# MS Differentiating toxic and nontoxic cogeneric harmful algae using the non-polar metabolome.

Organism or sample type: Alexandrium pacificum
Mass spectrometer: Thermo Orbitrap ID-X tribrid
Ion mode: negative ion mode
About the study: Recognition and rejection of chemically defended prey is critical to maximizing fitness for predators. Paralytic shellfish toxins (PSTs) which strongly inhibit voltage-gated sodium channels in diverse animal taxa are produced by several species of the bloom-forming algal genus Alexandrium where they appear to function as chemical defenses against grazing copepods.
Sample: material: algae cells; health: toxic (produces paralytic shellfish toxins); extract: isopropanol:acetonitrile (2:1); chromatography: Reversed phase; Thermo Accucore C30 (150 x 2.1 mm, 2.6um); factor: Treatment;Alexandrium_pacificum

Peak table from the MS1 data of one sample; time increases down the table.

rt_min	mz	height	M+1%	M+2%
4.72	669.436	4.1e5	32	-
4.72	704.547	3.1e5	35	-
4.72	745.536	1.9e5	-	-
4.72	754.563	1.8e5	55	-
4.72	1075.625	1.6e5	-	-
4.72	1096.882	1.4e5	-	-
4.72	1365.057	1.4e5	112	41
4.72	757.574	1.2e5	-	-
4.72	1123.879	1.2e5	91	-
4.72	800.545	1.1e5	-	-
4.72	951.513	1.1e5	95	-
4.73	760.450	1.7e5	64	-
4.73	937.611	1.7e5	64	-
4.73	636.443	1.1e5	-	-
4.74	959.913	1.7e5	72	-
4.74	1186.045	1.1e5	-	-
4.75	829.521	3.1e5	61	-
4.75	1173.911	1.6e5	69	-
4.75	679.624	1.2e5	-	-
4.75	897.509	1.2e5	-	-
4.76	1022.550	2.9e5	68	25
4.76	514.460	2.6e5	31	-
4.76	939.911	1.2e5	-	-
4.77	924.657	5.1e5	57	20
4.77	726.495	1.5e5	-	-
4.77	829.578	1.1e5	-	-
4.78	565.456	3.6e5	50	-
4.78	654.531	3.5e5	-	-
4.78	1085.945	2.1e5	75	32
4.78	867.545	2.1e5	45	-
4.78	923.525	1.4e5	56	-
4.78	746.471	1.3e5	-	-
4.79	699.476	6.2e5	52	13
4.79	855.537	4.4e5	52	-
4.79	1007.612	3.9e5	63	22
4.79	823.482	2.3e5	72	-
4.79	686.477	1.8e5	58	-
4.79	821.499	1.3e5	-	-
4.79	759.589	1.1e5	-	-
4.79	702.477	1.1e5	-	-
4.80	684.524	5.7e5	43	13
4.80	627.465	3.1e5	37	-
4.80	672.488	2.6e5	33	-
4.80	963.627	2.1e5	44	-
4.80	1249.942	1.6e5	104	46
4.80	752.515	4.3e5	-	-
4.80	567.510	3.4e5	40	-
4.80	769.547	3.3e5	41	24
4.80	633.473	2.9e5	42	-
4.80	841.656	2.2e5	49	-
4.80	1325.974	2.0e5	73	40
4.80	649.614	1.7e5	54	-
4.80	1124.661	1.6e5	77	-
4.80	655.535	1.3e5	-	-
4.80	754.464	1.1e5	63	-
4.80	589.556	1.1e5	-	-
4.80	254.987	1.0e5	-	-
4.81	745.468	3.9e5	-	-
4.81	663.630	2.6e5	35	-
4.81	853.620	2.2e5	61	-
4.81	1111.961	1.7e5	76	-
4.81	737.569	1.2e5	-	-
4.82	636.521	5.2e5	36	-
4.82	998.514	2.8e5	52	20
4.82	797.521	1.6e5	59	-
4.82	765.636	1.5e5	-	-
4.82	889.545	1.4e5	63	-
4.82	493.464	1.1e5	-	-
4.83	842.555	3.6e5	64	24
4.83	979.667	2.5e5	81	-
4.83	1001.971	2.5e5	61	-
4.83	820.317	2.1e5	42	-
4.83	662.617	1.9e5	-	-
4.83	693.640	1.5e5	-	-
4.83	889.533	1.2e5	-	-
4.83	549.490	1.1e5	-	-
4.83	276.992	1.1e5	-	-
4.84	659.489	3.0e5	50	-
4.84	513.457	2.8e5	-	-
4.84	661.614	2.3e5	-	-
4.84	591.471	1.7e5	41	-
4.84	1275.958	1.5e5	123	-
4.84	515.454	1.1e5	-	-
4.85	677.515	4.6e5	50	-
4.85	637.461	4.1e5	38	-
4.85	581.457	2.3e5	-	-
4.85	689.500	2.1e5	51	-
4.85	729.531	2.0e5	56	-
4.85	649.460	1.4e5	60	-
4.85	773.467	1.3e5	43	-
4.85	1302.978	1.0e5	-	-
4.86	771.484	2.6e5	58	-
4.87	903.582	4.9e5	60	16
4.88	825.566	3.0e5	48	41
4.88	845.688	2.2e5	63	-
4.88	971.569	1.2e5	-	-
4.89	829.543	1.8e5	58	-
4.91	775.507	1.3e5	77	38
4.91	483.009	1.1e5	-	-
4.91	689.584	1.0e5	-	-
